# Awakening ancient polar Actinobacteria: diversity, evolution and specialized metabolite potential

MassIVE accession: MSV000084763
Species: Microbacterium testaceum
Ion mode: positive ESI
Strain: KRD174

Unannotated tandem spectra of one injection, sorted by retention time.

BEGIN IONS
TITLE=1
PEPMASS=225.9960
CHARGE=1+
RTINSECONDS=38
66.974 55
67.016 53
86.992 47
102.016 72
114.058 51
114.060 53
138.050 51
158.935 63
159.840 57
165.995 52
184.969 999
202.979 116
END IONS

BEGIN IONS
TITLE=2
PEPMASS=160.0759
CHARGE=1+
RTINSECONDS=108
52.993 20
71.016 27
71.976 23
81.908 21
110.036 87
111.046 23
115.028 56
118.032 25
119.042 39
124.034 999
126.020 22
133.039 304
137.042 78
137.856 23
146.047 253
147.050 175
156.055 183
156.925 24
END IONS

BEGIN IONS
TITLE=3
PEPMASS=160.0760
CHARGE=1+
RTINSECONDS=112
55.897 63
80.892 75
88.867 63
89.955 79
99.025 71
118.032 150
118.090 62
119.042 112
124.034 999
125.923 88
126.887 64
133.039 322
137.018 68
137.042 88
145.048 190
146.047 295
147.050 182
156.055 283
END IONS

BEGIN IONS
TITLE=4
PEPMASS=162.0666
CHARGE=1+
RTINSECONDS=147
54.962 266
63.088 292
84.022 301
89.960 585
90.934 301
111.895 274
119.035 480
120.028 332
120.056 893
127.057 372
128.107 735
130.136 297
132.050 546
143.889 331
153.064 999
155.065 401
END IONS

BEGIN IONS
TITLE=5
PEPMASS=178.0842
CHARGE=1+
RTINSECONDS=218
64.946 75
89.956 168
100.926 72
101.887 92
104.959 74
117.148 72
125.073 81
130.170 87
140.036 172
147.851 82
149.023 423
149.042 999
150.091 143
152.047 100
157.819 89
158.047 169
161.051 132
163.053 166
END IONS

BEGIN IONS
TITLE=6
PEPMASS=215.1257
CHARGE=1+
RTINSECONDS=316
70.923 21
89.958 41
92.933 24
95.086 47
125.904 32
133.902 26
141.102 42
141.111 21
144.186 25
155.924 21
156.148 23
160.079 26
169.133 216
172.097 999
173.100 74
185.887 31
187.143 44
END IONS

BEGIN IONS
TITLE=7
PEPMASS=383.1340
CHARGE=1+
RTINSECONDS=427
128.003 54
151.156 54
172.086 147
208.087 163
224.118 131
228.743 64
250.012 59
252.113 89
254.130 112
257.217 60
283.801 65
284.066 228
296.692 60
312.134 139
323.113 999
329.704 91
346.945 67
358.140 122
END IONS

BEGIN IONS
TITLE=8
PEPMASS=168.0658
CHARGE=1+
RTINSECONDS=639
84.960 999
102.970 69
125.986 362
143.997 408
162.007 85
END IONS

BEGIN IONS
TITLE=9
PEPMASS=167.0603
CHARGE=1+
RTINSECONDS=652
84.960 999
102.970 66
120.081 85
125.986 390
143.997 449
162.007 82
END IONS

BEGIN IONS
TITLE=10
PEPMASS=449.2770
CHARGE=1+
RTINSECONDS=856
137.046 901
198.169 35
257.190 46
258.806 35
277.216 257
281.726 40
283.290 35
284.066 116
295.226 999
296.230 114
329.694 61
373.458 38
389.783 63
389.793 65
389.821 53
401.908 41
418.686 58
425.936 37
END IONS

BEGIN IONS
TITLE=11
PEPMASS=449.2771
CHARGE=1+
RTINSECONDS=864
136.077 44
137.046 999
257.208 48
257.253 85
257.284 66
257.311 65
270.904 48
277.215 247
284.066 153
295.226 410
312.081 44
369.024 54
377.298 44
389.814 138
389.836 50
413.251 57
418.672 61
439.691 51
END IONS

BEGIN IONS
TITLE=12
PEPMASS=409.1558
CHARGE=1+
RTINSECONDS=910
162.055 32
244.112 47
248.106 95
257.083 129
272.106 999
273.109 179
274.085 133
284.066 58
292.095 59
329.717 20
363.148 73
364.256 22
373.132 90
373.453 22
389.795 46
END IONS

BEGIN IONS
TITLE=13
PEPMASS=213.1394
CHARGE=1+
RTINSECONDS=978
71.016 21
84.960 61
89.958 26
122.084 35
125.986 778
143.997 999
162.007 183
167.013 161
185.023 62
END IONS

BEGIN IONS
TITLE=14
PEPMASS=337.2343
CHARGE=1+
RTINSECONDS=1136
89.961 117
153.802 71
177.214 68
186.089 77
212.973 72
223.131 72
223.795 74
225.134 150
231.216 71
243.144 521
257.265 80
257.286 113
261.154 999
279.232 122
284.066 231
290.153 111
329.684 111
335.191 84
END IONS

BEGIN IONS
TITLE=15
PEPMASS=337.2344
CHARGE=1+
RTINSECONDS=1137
84.944 72
89.960 134
111.888 69
153.088 82
161.989 76
207.137 91
208.800 72
240.045 72
243.144 552
257.147 70
257.313 83
261.154 999
262.156 112
279.232 91
284.066 248
290.154 122
308.238 73
337.233 99
END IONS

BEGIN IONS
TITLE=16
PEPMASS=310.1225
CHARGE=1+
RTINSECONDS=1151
102.928 55
121.157 62
125.128 58
133.131 58
165.982 64
174.994 74
179.140 55
187.972 59
250.003 60
251.964 63
257.226 70
257.286 79
257.314 84
283.111 71
284.065 252
286.819 71
304.176 65
310.122 999
END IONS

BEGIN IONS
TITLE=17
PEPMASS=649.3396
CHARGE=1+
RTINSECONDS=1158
284.065 52
372.223 21
389.765 31
487.286 999
488.290 229
557.291 34
646.221 27
END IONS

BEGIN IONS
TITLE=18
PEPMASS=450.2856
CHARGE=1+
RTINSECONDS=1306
216.138 244
234.148 999
284.066 50
389.852 32
END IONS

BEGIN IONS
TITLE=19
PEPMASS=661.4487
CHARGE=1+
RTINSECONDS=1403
193.995 23
257.321 27
284.066 87
329.699 34
335.180 31
365.990 26
377.233 27
389.765 61
389.794 30
418.685 29
423.191 28
428.482 28
435.859 26
448.754 32
542.080 26
619.401 999
620.404 335
646.205 60
END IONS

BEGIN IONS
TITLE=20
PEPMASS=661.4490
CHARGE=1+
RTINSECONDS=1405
190.080 21
257.289 31
284.066 79
329.702 27
389.757 24
389.798 42
389.837 27
418.696 28
448.764 33
472.667 25
491.486 22
568.772 22
617.354 21
619.401 999
620.404 313
646.218 29
END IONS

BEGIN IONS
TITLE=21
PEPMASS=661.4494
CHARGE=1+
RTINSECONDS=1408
284.066 52
389.776 23
472.656 22
619.401 999
620.404 331
646.188 28
END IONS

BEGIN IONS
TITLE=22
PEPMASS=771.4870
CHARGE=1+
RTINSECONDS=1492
284.066 124
326.123 46
331.173 47
389.799 113
419.224 99
435.220 51
448.737 56
489.126 46
507.276 231
520.141 51
523.272 116
645.342 91
646.178 68
685.375 999
686.378 357
701.560 49
715.999 55
757.774 47
END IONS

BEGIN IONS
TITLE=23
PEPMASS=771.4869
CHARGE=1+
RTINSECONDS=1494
284.066 149
329.681 63
331.172 87
389.802 92
419.224 113
435.221 57
448.731 68
463.253 67
479.244 62
507.276 267
508.284 61
523.270 123
551.302 83
645.343 107
646.176 86
685.375 999
686.378 337
700.390 55
END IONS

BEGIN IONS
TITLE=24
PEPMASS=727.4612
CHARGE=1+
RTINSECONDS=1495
257.294 38
271.151 38
284.066 96
335.220 43
375.200 71
389.785 84
448.721 39
463.250 120
479.244 55
601.318 90
623.194 28
641.349 999
642.353 321
646.159 50
655.364 45
656.364 32
656.486 29
725.234 31
END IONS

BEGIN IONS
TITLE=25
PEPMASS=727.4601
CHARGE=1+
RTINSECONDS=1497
257.227 36
284.066 115
287.146 69
329.688 34
331.173 41
375.198 102
389.799 56
418.727 39
435.216 40
463.251 173
479.246 99
497.529 33
507.274 37
601.317 106
641.348 999
642.352 294
646.187 70
655.366 58
END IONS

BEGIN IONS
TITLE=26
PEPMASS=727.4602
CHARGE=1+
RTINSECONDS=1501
271.151 79
284.066 150
287.147 106
331.171 51
375.199 130
389.809 105
435.219 116
448.769 52
463.251 257
464.254 62
479.245 184
507.275 50
601.315 142
641.349 999
642.353 329
646.229 101
655.368 85
706.012 50
END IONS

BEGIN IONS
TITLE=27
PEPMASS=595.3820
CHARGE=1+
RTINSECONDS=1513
243.120 111
257.272 42
271.150 42
284.066 116
287.146 44
329.674 54
331.172 148
347.166 47
375.197 43
389.814 77
418.692 57
469.240 306
470.244 47
472.669 51
509.271 999
510.275 257
523.291 51
537.789 40
END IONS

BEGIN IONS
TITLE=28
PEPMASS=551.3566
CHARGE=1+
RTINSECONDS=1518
165.974 39
197.891 34
199.094 96
215.090 48
263.774 34
271.151 47
284.066 133
284.232 46
287.146 153
306.806 44
331.173 52
335.169 38
389.811 111
425.213 320
429.522 35
448.710 41
465.245 999
466.248 210
END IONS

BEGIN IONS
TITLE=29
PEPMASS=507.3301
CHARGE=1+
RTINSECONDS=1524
171.063 72
181.216 52
215.087 67
243.120 212
257.321 57
284.066 186
287.145 53
373.461 86
381.187 719
382.193 55
389.780 51
389.799 102
418.690 63
421.219 999
422.221 160
435.236 59
448.727 61
507.328 58
END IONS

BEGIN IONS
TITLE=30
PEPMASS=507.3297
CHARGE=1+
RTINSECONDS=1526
171.062 59
243.120 194
257.217 49
257.288 83
259.115 92
284.066 113
287.146 69
329.673 59
373.457 67
375.132 50
381.188 670
382.191 100
389.795 61
389.816 63
421.220 999
422.223 160
448.725 53
507.323 48
END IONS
